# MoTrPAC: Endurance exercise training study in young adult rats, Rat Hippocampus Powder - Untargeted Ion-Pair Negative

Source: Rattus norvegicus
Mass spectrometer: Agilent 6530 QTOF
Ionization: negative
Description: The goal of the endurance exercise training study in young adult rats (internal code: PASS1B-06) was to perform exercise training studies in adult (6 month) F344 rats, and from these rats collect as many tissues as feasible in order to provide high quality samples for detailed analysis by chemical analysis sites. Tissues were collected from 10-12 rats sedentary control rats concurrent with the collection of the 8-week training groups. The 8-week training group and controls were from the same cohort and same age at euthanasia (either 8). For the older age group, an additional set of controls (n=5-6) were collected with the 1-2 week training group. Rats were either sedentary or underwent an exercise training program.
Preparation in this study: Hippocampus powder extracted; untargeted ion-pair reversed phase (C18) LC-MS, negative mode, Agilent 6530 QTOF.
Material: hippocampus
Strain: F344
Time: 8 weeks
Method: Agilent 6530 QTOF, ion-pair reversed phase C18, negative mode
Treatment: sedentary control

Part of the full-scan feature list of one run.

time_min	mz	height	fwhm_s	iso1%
9.53	937.149	1.3e3	5	-
9.53	1040.052	1.2e3	10	-
9.53	978.124	1.2e3	4	-
9.55	415.035	3.9e3	7	-
9.55	708.105	2.4e3	9	38
9.55	1177.154	2.1e3	6	66
9.55	905.131	1.9e3	12	-
9.55	688.059	1.9e3	6	-
9.55	710.042	1.7e3	7	-
9.55	543.087	1.7e3	10	-
9.55	907.071	1.6e3	6	-
9.55	742.044	1.5e3	9	37
9.55	998.098	1.3e3	10	-
9.55	273.967	1.2e3	6	-
9.56	612.064	2.6e3	8	-
9.56	435.119	2.6e3	8	26
9.56	653.078	2.5e3	5	-
9.56	612.142	2.2e3	8	-
9.56	629.099	1.9e3	7	-
9.56	385.087	1.6e3	5	-
9.56	409.020	1.2e3	10	-
9.58	456.049	3.5e3	7	-
9.58	649.366	2.7e3	7	34
9.58	675.060	2.1e3	5	-
9.58	618.086	2.0e3	5	-
9.58	673.053	1.9e3	4	-
9.58	450.031	1.8e3	6	-
9.60	1147.147	4.1e3	5	-
9.60	974.107	2.6e3	5	-
9.60	1193.119	2.0e3	3	36
9.60	478.030	2.0e3	6	-
9.60	1191.106	1.9e3	7	-
9.60	218.068	1.4e3	6	-
9.60	697.044	1.2e3	5	-
9.61	1169.129	2.8e3	4	52
9.61	996.086	2.3e3	5	-
9.61	799.060	1.8e3	6	37
9.61	799.117	1.7e3	6	-
9.61	906.132	1.5e3	12	-
9.61	281.000	1.4e3	5	-
9.61	1170.212	1.3e3	6	58
9.61	771.060	1.2e3	6	-
9.63	1183.079	5.6e3	6	33
9.63	733.386	4.4e3	7	42
9.63	659.112	3.1e3	6	25
9.63	662.050	2.7e3	7	33
9.63	1155.086	2.4e3	5	39
9.63	736.361	2.1e3	10	52
9.63	1177.071	1.9e3	5	56
9.63	392.114	1.7e3	7	-
9.63	927.110	1.5e3	6	55
9.63	750.000	1.3e3	9	-
9.63	1128.058	1.2e3	5	-
9.65	788.068	5.2e3	7	42
9.65	1084.090	3.9e3	6	40
9.65	878.053	3.5e3	6	29
9.65	810.050	3.3e3	6	40
9.65	135.030	2.9e3	8	-
9.65	1106.071	2.6e3	6	-
9.65	963.152	2.2e3	6	37
9.65	917.124	2.1e3	7	58
9.65	709.033	1.9e3	9	26
9.65	961.085	1.6e3	7	-
9.65	832.033	1.6e3	6	-
9.65	547.002	1.5e3	7	-
9.65	657.990	1.3e3	6	-
9.65	900.034	1.3e3	7	-
9.66	682.128	4.8e3	13	35
9.66	207.015	2.9e3	8	-
9.66	1040.038	2.3e3	23	26
9.66	939.107	2.2e3	6	49
9.66	963.069	1.6e3	7	52
9.68	1108.093	5.4e3	6	46
9.68	718.041	4.3e3	6	27
9.68	1130.074	3.9e3	6	40
9.68	526.996	2.1e3	7	28
9.68	1067.035	2.1e3	6	-
9.68	801.077	2.1e3	6	-
9.68	740.025	1.7e3	6	-
9.68	982.022	1.6e3	15	-
9.68	146.966	1.6e3	7	-
9.68	672.020	1.5e3	7	-
9.68	1039.036	1.2e3	6	-
9.70	929.007	3.5e3	6	-
9.70	463.999	2.9e3	7	-
9.70	138.971	1.6e3	8	-
9.70	823.058	1.5e3	6	-
9.70	639.046	1.3e3	10	-
9.70	1006.032	1.1e3	4	60
9.71	846.020	3.6e3	5	27
9.71	962.068	3.5e3	6	52
9.71	678.096	3.0e3	6	28
9.71	548.978	1.5e3	4	-
9.71	1033.990	1.4e3	9	-
9.71	461.009	1.2e3	5	-
9.71	393.007	1.1e3	6	-
9.73	628.011	4.6e3	5	22
9.73	504.078	4.1e3	7	15
9.73	402.995	3.9e3	8	-
9.73	766.041	3.8e3	5	-
